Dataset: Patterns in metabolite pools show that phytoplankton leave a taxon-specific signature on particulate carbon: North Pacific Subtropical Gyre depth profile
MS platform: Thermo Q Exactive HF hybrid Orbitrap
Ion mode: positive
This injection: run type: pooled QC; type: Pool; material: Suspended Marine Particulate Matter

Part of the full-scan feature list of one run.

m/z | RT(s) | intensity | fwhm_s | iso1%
280.891 | 44 | 7.9e5 | 2 | -
165.058 | 44 | 7.9e5 | 3 | -
526.835 | 44 | 7.8e5 | 2 | -
534.866 | 44 | 7.7e5 | 2 | -
193.974 | 44 | 7.5e5 | 2 | -
334.915 | 44 | 7.2e5 | 2 | -
556.861 | 44 | 7.1e5 | 2 | -
414.869 | 44 | 6.8e5 | 2 | -
614.820 | 44 | 6.8e5 | 1 | -
356.910 | 44 | 6.4e5 | 2 | -
476.907 | 44 | 6.3e5 | 1 | -
277.111 | 44 | 6.2e5 | 1 | -
242.926 | 44 | 6.2e5 | 2 | -
376.896 | 44 | 6.1e5 | 2 | -
404.840 | 44 | 6.0e5 | 2 | -
592.825 | 44 | 6.0e5 | 2 | -
324.886 | 44 | 5.9e5 | 2 | -
151.035 | 45 | 3.2e7 | 10 | 5
128.020 | 45 | 1.0e7 | 20 | 12
257.147 | 45 | 5.0e6 | 2 | 10
143.997 | 45 | 2.8e6 | 9 | -
265.016 | 45 | 1.5e6 | 4 | 20
242.000 | 45 | 1.0e6 | 3 | 25
200.987 | 45 | 6.0e5 | 2 | -
152.947 | 45 | 6.0e5 | 2 | -
291.977 | 45 | 5.9e5 | 2 | -
118.087 | 45 | 4.1e7 | 3 | 5
167.013 | 45 | 8.0e6 | 8 | 5
125.987 | 45 | 5.9e6 | 7 | -
141.051 | 45 | 4.4e6 | 10 | 4
152.036 | 45 | 3.9e6 | 10 | 9
100.025 | 45 | 3.2e6 | 10 | 13
90.527 | 45 | 1.3e6 | 5 | -
121.069 | 45 | 1.0e6 | 3 | -
147.048 | 45 | 7.7e5 | 3 | -
252.144 | 45 | 7.1e5 | 3 | -
280.993 | 45 | 6.8e5 | 2 | -
111.040 | 45 | 6.0e5 | 5 | -
146.118 | 45 | 1.7e7 | 2 | 7
144.102 | 45 | 1.3e7 | 3 | 7
164.067 | 45 | 4.5e6 | 9 | 6
166.084 | 45 | 4.2e6 | 3 | 6
110.009 | 45 | 3.9e6 | 11 | 12
97.992 | 45 | 3.6e6 | 6 | -
139.018 | 45 | 2.1e6 | 6 | -
143.082 | 45 | 9.3e5 | 3 | -
271.163 | 45 | 7.9e5 | 2 | -
116.071 | 45 | 7.1e5 | 3 | -
160.097 | 45 | 6.6e5 | 3 | -
177.064 | 45 | 5.9e5 | 2 | -
155.082 | 45 | 5.9e6 | 2 | -
102.034 | 45 | 4.6e6 | 6 | -
160.037 | 45 | 3.3e6 | 2 | -
245.114 | 45 | 1.1e6 | 3 | -
277.116 | 45 | 8.3e5 | 2 | -
94.046 | 46 | 3.3e6 | 9 | -
158.118 | 46 | 8.6e5 | 2 | -
135.003 | 46 | 7.0e5 | 1 | -
123.041 | 46 | 2.6e7 | 9 | 13
117.103 | 46 | 4.5e6 | 3 | 4
174.014 | 46 | 9.7e5 | 1 | -
111.092 | 46 | 9.4e5 | 7 | -
161.063 | 46 | 9.1e5 | 2 | -
329.135 | 46 | 8.2e5 | 2 | -
164.921 | 46 | 1.9e6 | 10 | -
254.987 | 46 | 1.3e6 | 6 | 20
189.124 | 46 | 1.1e6 | 3 | -
115.087 | 46 | 8.6e5 | 4 | -
175.108 | 46 | 8.0e5 | 3 | -
99.092 | 46 | 7.4e5 | 4 | -
291.105 | 46 | 6.1e5 | 4 | -
106.087 | 47 | 9.6e5 | 3 | -
244.958 | 47 | 6.8e5 | 7 | 24
254.824 | 47 | 6.2e5 | 7 | -
169.072 | 47 | 6.0e5 | 3 | -
151.144 | 47 | 6.9e7 | 2 | 7
284.159 | 47 | 1.8e6 | 1 | -
286.156 | 47 | 8.0e5 | 1 | -
104.071 | 47 | 6.1e5 | 3 | -
112.051 | 48 | 6.0e6 | 2 | 3
357.166 | 48 | 3.0e6 | 2 | 16
182.033 | 48 | 2.0e6 | 3 | 5
133.099 | 48 | 1.5e6 | 2 | 6
247.129 | 48 | 7.4e5 | 2 | -
95.044 | 48 | 6.6e5 | 9 | -
124.087 | 48 | 3.0e6 | 2 | -
135.067 | 48 | 1.2e6 | 1 | -
146.069 | 48 | 1.1e6 | 1 | -
204.123 | 48 | 6.0e5 | 6 | -
118.123 | 48 | 2.9e6 | 2 | 6
141.007 | 48 | 2.7e6 | 7 | 3
159.017 | 48 | 1.7e6 | 7 | 12
269.126 | 48 | 1.3e6 | 1 | -
97.077 | 48 | 8.0e5 | 5 | -
117.991 | 48 | 6.5e5 | 14 | -
160.133 | 49 | 4.9e6 | 3 | 7
375.038 | 49 | 2.0e6 | 2 | 11
189.005 | 49 | 1.5e6 | 2 | -
227.082 | 49 | 1.5e6 | 2 | -
370.053 | 49 | 1.4e6 | 2 | 9
186.055 | 49 | 1.3e6 | 2 | 10
167.023 | 49 | 1.2e6 | 2 | -
204.066 | 49 | 9.2e5 | 2 | -
184.031 | 49 | 8.7e5 | 6 | 9
397.020 | 49 | 8.3e5 | 2 | -
202.033 | 49 | 7.3e5 | 2 | -
229.043 | 49 | 7.1e5 | 2 | -
353.056 | 49 | 3.4e6 | 2 | 10
348.071 | 49 | 2.4e6 | 2 | 9
152.071 | 49 | 9.8e5 | 2 | -
155.082 | 49 | 6.3e6 | 3 | 7
141.066 | 50 | 6.3e5 | 3 | -
138.055 | 51 | 1.5e7 | 4 | 7
201.124 | 51 | 1.6e6 | 2 | 8
180.073 | 51 | 1.0e6 | 10 | -
130.098 | 51 | 6.4e5 | 2 | -
101.072 | 51 | 1.3e6 | 7 | -
126.103 | 51 | 9.0e5 | 5 | -
131.082 | 52 | 1.3e6 | 5 | -
98.072 | 52 | 5.9e5 | 6 | -
176.128 | 53 | 9.5e5 | 3 | -
157.097 | 53 | 1.1e6 | 5 | 8
170.118 | 53 | 2.0e6 | 2 | 8
152.071 | 53 | 7.9e5 | 2 | -
95.050 | 54 | 4.1e6 | 154 | -
158.027 | 54 | 2.6e6 | 178 | -
141.001 | 54 | 1.7e6 | 180 | 6
193.090 | 54 | 8.2e6 | 2 | 8
160.133 | 54 | 6.4e6 | 2 | 8
153.074 | 54 | 4.6e6 | 2 | 5
171.085 | 54 | 3.8e6 | 2 | 9
303.156 | 54 | 2.3e6 | 2 | 11
131.071 | 54 | 2.0e6 | 2 | -
112.051 | 54 | 1.9e6 | 2 | -
204.123 | 54 | 1.1e6 | 2 | -
228.135 | 54 | 1.0e6 | 1 | -
190.144 | 54 | 7.8e5 | 2 | -
124.040 | 54 | 7.2e6 | 2 | 6
166.087 | 54 | 3.8e6 | 2 | 8
158.118 | 54 | 1.3e6 | 2 | -
158.154 | 55 | 5.0e6 | 2 | 9
132.102 | 55 | 4.1e6 | 2 | 7
139.050 | 55 | 1.5e6 | 1 | -
110.061 | 55 | 7.6e5 | 2 | -
242.150 | 55 | 6.2e5 | 1 | -
136.062 | 55 | 1.3e7 | 2 | 5
124.041 | 55 | 1.4e6 | 2 | -
202.181 | 55 | 1.1e6 | 2 | -
214.065 | 55 | 1.1e6 | 2 | -
258.145 | 55 | 7.3e5 | 2 | -
152.057 | 56 | 5.8e7 | 2 | 6
173.079 | 56 | 1.9e7 | 2 | 7
174.039 | 56 | 8.0e6 | 2 | 5
285.145 | 56 | 1.3e6 | 2 | 12
196.021 | 56 | 1.1e6 | 2 | -
153.054 | 56 | 9.8e5 | 2 | -
167.013 | 56 | 3.7e6 | 19 | -
182.033 | 56 | 1.2e6 | 14 | -
254.987 | 56 | 7.7e5 | 11 | 21
233.100 | 57 | 5.5e6 | 2 | 7
231.084 | 57 | 7.4e5 | 4 | 7
215.090 | 57 | 2.5e6 | 3 | 5
94.046 | 57 | 1.8e6 | 17 | -
123.056 | 57 | 1.1e6 | 2 | -
416.179 | 57 | 9.4e5 | 2 | 16
164.067 | 58 | 2.4e6 | 16 | -
124.042 | 58 | 1.8e6 | 8 | -
180.102 | 58 | 9.5e6 | 2 | 11
182.081 | 59 | 6.7e6 | 2 | 9
136.076 | 59 | 1.9e6 | 2 | 7
165.055 | 59 | 1.4e6 | 2 | 10
123.044 | 59 | 8.1e5 | 2 | -
218.139 | 60 | 5.9e5 | 3 | 10
357.166 | 61 | 8.8e5 | 3 | 16
121.040 | 62 | 2.0e6 | 2 | 5
139.050 | 62 | 1.3e6 | 2 | -
260.113 | 62 | 8.7e5 | 2 | 11
291.070 | 62 | 7.2e5 | 2 | 9
273.090 | 63 | 8.0e5 | 2 | 11
268.104 | 63 | 1.0e7 | 2 | 10
231.084 | 63 | 1.9e6 | 3 | 9
136.062 | 63 | 1.9e6 | 3 | 5
261.145 | 63 | 7.4e5 | 3 | 13
192.062 | 64 | 9.9e5 | 13 | 7
217.105 | 64 | 2.0e8 | 2 | 9
195.123 | 64 | 2.3e7 | 2 | 8
240.181 | 64 | 7.1e6 | 2 | 10
137.046 | 64 | 3.1e6 | 2 | 5
233.079 | 64 | 2.3e6 | 2 | 9
249.095 | 64 | 7.3e5 | 2 | -
215.090 | 64 | 7.2e5 | 3 | -
168.052 | 64 | 6.1e5 | 2 | -
133.086 | 64 | 5.9e5 | 2 | -
116.071 | 65 | 2.3e6 | 3 | 5
157.084 | 66 | 1.3e6 | 3 | 5
153.074 | 66 | 9.5e5 | 2 | 8
284.099 | 66 | 9.1e5 | 2 | 9
152.057 | 66 | 6.9e5 | 2 | -
164.057 | 67 | 2.0e6 | 2 | 6
174.137 | 67 | 1.0e6 | 3 | 9
128.131 | 67 | 6.0e5 | 2 | -
166.086 | 68 | 9.7e6 | 3 | 10
120.081 | 68 | 7.9e6 | 3 | 8
103.055 | 68 | 7.3e5 | 3 | 9
124.042 | 69 | 1.2e6 | 5 | -
127.039 | 69 | 6.5e5 | 1 | -
285.145 | 70 | 4.1e6 | 4 | 13
252.109 | 71 | 7.3e5 | 3 | 12
182.068 | 72 | 8.6e5 | 2 | 6
157.084 | 74 | 9.4e5 | 2 | 6
194.118 | 75 | 8.6e5 | 4 | -
245.100 | 76 | 1.4e6 | 3 | 9
261.131 | 79 | 4.3e6 | 2 | 10
100.076 | 79 | 8.7e5 | 5 | 5
239.149 | 79 | 8.7e5 | 2 | 9
152.057 | 80 | 8.8e5 | 2 | 5
116.017 | 81 | 1.6e6 | 3 | 4
147.053 | 83 | 1.0e6 | 3 | 6
125.071 | 83 | 9.5e5 | 3 | 5
239.176 | 86 | 1.7e6 | 2 | 12
195.123 | 93 | 1.2e6 | 1 | 7
391.285 | 93 | 1.0e6 | 216 | -
127.039 | 93 | 8.8e5 | 1 | -
228.069 | 93 | 8.4e5 | 182 | -
136.062 | 93 | 6.8e5 | 3 | -
289.126 | 97 | 1.7e7 | 4 | 12
312.202 | 97 | 3.7e6 | 4 | 13
267.144 | 97 | 3.0e6 | 4 | 12
284.171 | 97 | 1.7e6 | 4 | 12
249.134 | 97 | 1.1e6 | 3 | 11
114.092 | 97 | 5.5e6 | 5 | 6
305.157 | 98 | 1.2e6 | 3 | 11
194.068 | 98 | 7.3e5 | 2 | 7
127.039 | 101 | 1.6e6 | 1 | -
136.062 | 101 | 1.2e6 | 1 | -
102.092 | 101 | 6.7e5 | 6 | -
149.024 | 112 | 1.1e6 | 9 | 8
127.039 | 114 | 1.2e6 | 1 | -
136.062 | 114 | 6.9e5 | 3 | -
188.071 | 116 | 3.2e6 | 3 | 11
205.097 | 116 | 2.7e6 | 3 | 11
127.039 | 124 | 8.3e5 | 1 | -
148.106 | 142 | 1.7e7 | 3 | 1
165.133 | 142 | 2.7e6 | 3 | 5
149.109 | 142 | 1.8e6 | 3 | 4
147.100 | 142 | 1.3e6 | 3 | -
99.056 | 149 | 9.5e5 | 186 | -
154.990 | 153 | 1.4e7 | 1 | 4
110.020 | 153 | 1.3e7 | 1 | -
113.964 | 153 | 1.3e7 | 1 | 2
182.985 | 153 | 9.5e6 | 1 | 4
123.041 | 153 | 8.9e6 | 1 | 3
151.035 | 153 | 7.5e6 | 1 | 3
98.513 | 153 | 4.8e6 | 1 | -
141.959 | 153 | 3.7e6 | 1 | -
131.974 | 153 | 2.6e6 | 4 | -
111.021 | 153 | 2.5e6 | 1 | -
172.957 | 153 | 2.1e6 | 4 | -
128.020 | 153 | 2.1e6 | 1 | -
159.969 | 153 | 1.6e6 | 1 | -
124.041 | 153 | 1.2e6 | 1 | -
110.522 | 153 | 1.1e6 | 1 | -
139.988 | 153 | 1.1e6 | 1 | -
112.018 | 153 | 1.1e6 | 1 | -
94.046 | 153 | 1.1e6 | 2 | -
99.513 | 153 | 8.8e5 | 1 | -
152.995 | 153 | 8.6e5 | 1 | -
152.036 | 153 | 8.5e5 | 1 | -
111.969 | 153 | 7.8e5 | 1 | -
109.023 | 153 | 7.7e5 | 1 | -
196.048 | 153 | 6.8e5 | 3 | 12
174.954 | 153 | 6.4e5 | 3 | -
126.972 | 153 | 6.1e5 | 2 | -
136.062 | 165 | 9.7e5 | 2 | -
127.039 | 165 | 9.4e5 | 1 | -
271.115 | 178 | 1.6e6 | 4 | 11
249.134 | 178 | 9.0e5 | 4 | 11
294.191 | 178 | 8.0e5 | 4 | 12
185.115 | 181 | 1.0e6 | 5 | 9
163.133 | 181 | 1.4e6 | 10 | 8
214.090 | 181 | 4.6e7 | 184 | 11
131.082 | 187 | 2.9e6 | 157 | -
103.087 | 187 | 9.0e5 | 165 | -
129.066 | 187 | 8.0e5 | 158 | -
119.082 | 187 | 7.6e5 | 166 | -
147.077 | 187 | 7.3e5 | 120 | -
117.066 | 187 | 6.0e5 | 162 | -
127.039 | 190 | 2.0e6 | 1 | -
136.062 | 190 | 1.5e6 | 1 | -
111.045 | 190 | 6.7e5 | 1 | -
127.039 | 194 | 5.8e6 | 1 | -
111.045 | 194 | 4.1e6 | 1 | -
136.062 | 194 | 2.9e6 | 1 | -
99.045 | 194 | 2.3e6 | 1 | -
113.060 | 194 | 1.3e6 | 1 | -
129.055 | 194 | 1.1e6 | 2 | -
141.047 | 194 | 9.9e5 | 1 | 15
109.029 | 194 | 9.6e5 | 1 | -
130.087 | 194 | 8.8e5 | 1 | -
110.061 | 194 | 8.4e5 | 1 | -
115.039 | 194 | 7.6e5 | 1 | -
126.055 | 194 | 6.7e5 | 1 | -
96.045 | 194 | 6.3e5 | 1 | -
102.056 | 194 | 6.2e5 | 114 | -
98.072 | 196 | 1.1e6 | 182 | -
140.082 | 196 | 8.4e5 | 175 | -
142.098 | 197 | 6.2e5 | 163 | -
101.072 | 202 | 2.2e6 | 195 | -
127.039 | 206 | 5.1e6 | 1 | -
136.062 | 206 | 1.4e6 | 1 | 4
111.045 | 206 | 7.9e5 | 1 | -
109.029 | 206 | 6.1e5 | 1 | -
118.066 | 212 | 3.9e6 | 887 | 9
97.077 | 213 | 5.9e5 | 187 | 6
124.087 | 214 | 1.2e6 | 183 | 6
126.103 | 214 | 2.0e6 | 179 | -
111.092 | 214 | 1.7e6 | 171 | -
128.119 | 214 | 7.3e5 | 166 | 6
151.035 | 218 | 3.8e6 | 1 | 5
94.046 | 218 | 8.8e5 | 1 | -
141.051 | 218 | 7.7e5 | 1 | 12
128.020 | 218 | 6.2e5 | 1 | -
123.041 | 221 | 3.3e6 | 7 | 12
151.035 | 221 | 2.4e6 | 4 | 13
164.067 | 221 | 9.5e5 | 7 | 5
94.046 | 221 | 6.7e5 | 8 | -
136.062 | 221 | 6.1e5 | 4 | -
136.062 | 229 | 9.5e5 | 2 | 4
195.123 | 229 | 7.3e5 | 1 | -
154.990 | 237 | 8.6e6 | 2 | 4
113.964 | 237 | 3.9e6 | 2 | 2
172.957 | 237 | 1.3e6 | 2 | 4
127.039 | 237 | 5.9e5 | 1 | -
110.021 | 237 | 9.4e6 | 2 | -
182.985 | 237 | 3.0e6 | 2 | 5
98.513 | 237 | 2.3e6 | 2 | -
111.021 | 237 | 1.4e6 | 2 | -
110.522 | 237 | 8.0e5 | 2 | -
109.023 | 237 | 6.4e5 | 2 | -
127.039 | 243 | 2.1e6 | 1 | -
136.062 | 243 | 9.6e5 | 4 | 4
127.039 | 248 | 1.1e6 | 1 | -
199.988 | 248 | 6.1e5 | 74 | -
383.154 | 254 | 2.8e6 | 2 | 10
460.276 | 255 | 1.2e6 | 2 | 20
465.232 | 255 | 6.4e5 | 3 | 19
127.039 | 273 | 7.0e5 | 2 | -
343.137 | 275 | 5.6e6 | 3 | 15
338.181 | 275 | 5.0e6 | 3 | 15
366.213 | 275 | 1.8e6 | 3 | 17
321.155 | 275 | 1.2e6 | 3 | 16
181.102 | 296 | 3.4e6 | 5 | 9
134.091 | 296 | 8.1e5 | 5 | 8
135.097 | 297 | 1.2e6 | 6 | -
532.298 | 300 | 7.2e5 | 3 | 23
111.045 | 301 | 6.4e5 | 2 | -
127.039 | 325 | 2.3e6 | 2 | -
136.062 | 325 | 1.2e6 | 2 | 4
111.045 | 325 | 7.1e5 | 2 | -
127.039 | 336 | 1.5e6 | 2 | -
136.062 | 336 | 8.0e5 | 2 | -
127.039 | 353 | 2.4e6 | 1 | -
136.062 | 353 | 1.0e6 | 2 | 4
111.045 | 353 | 9.6e5 | 1 | -
127.039 | 357 | 8.3e5 | 2 | -
191.071 | 357 | 1.4e6 | 4 | 11
514.287 | 359 | 6.3e5 | 3 | 23
127.039 | 360 | 2.6e6 | 2 | -
111.045 | 360 | 1.7e6 | 2 | -
136.062 | 360 | 9.2e5 | 2 | -
99.045 | 360 | 7.2e5 | 2 | -
127.039 | 365 | 9.8e5 | 2 | -
199.988 | 366 | 6.7e5 | 9 | 5
127.039 | 374 | 1.8e6 | 2 | 6
136.062 | 374 | 8.1e5 | 2 | 4
111.044 | 374 | 6.6e5 | 2 | -
200.147 | 389 | 8.8e5 | 64 | 8
127.039 | 389 | 8.6e5 | 2 | -
586.308 | 392 | 1.3e6 | 3 | 27
591.263 | 392 | 6.9e5 | 3 | 29
127.039 | 395 | 8.8e5 | 3 | -
127.039 | 401 | 5.6e6 | 1 | -
136.062 | 401 | 2.6e6 | 2 | 4
111.045 | 401 | 2.0e6 | 1 | -
99.045 | 401 | 1.0e6 | 1 | -
110.061 | 401 | 8.6e5 | 1 | -
141.047 | 401 | 8.6e5 | 1 | 12
113.060 | 401 | 8.3e5 | 1 | -
340.260 | 401 | 7.1e5 | 3 | 37
129.055 | 401 | 7.0e5 | 1 | -
100.076 | 401 | 6.3e5 | 2 | -
127.039 | 405 | 1.1e6 | 1 | -
127.039 | 415 | 1.1e6 | 2 | -
136.062 | 415 | 1.1e6 | 3 | -
127.039 | 419 | 2.6e6 | 1 | -
111.045 | 419 | 1.1e6 | 1 | -
127.039 | 420 | 1.4e6 | 2 | -
127.039 | 429 | 2.1e6 | 1 | 6
111.044 | 429 | 6.0e5 | 1 | -
136.062 | 430 | 1.3e6 | 2 | 4
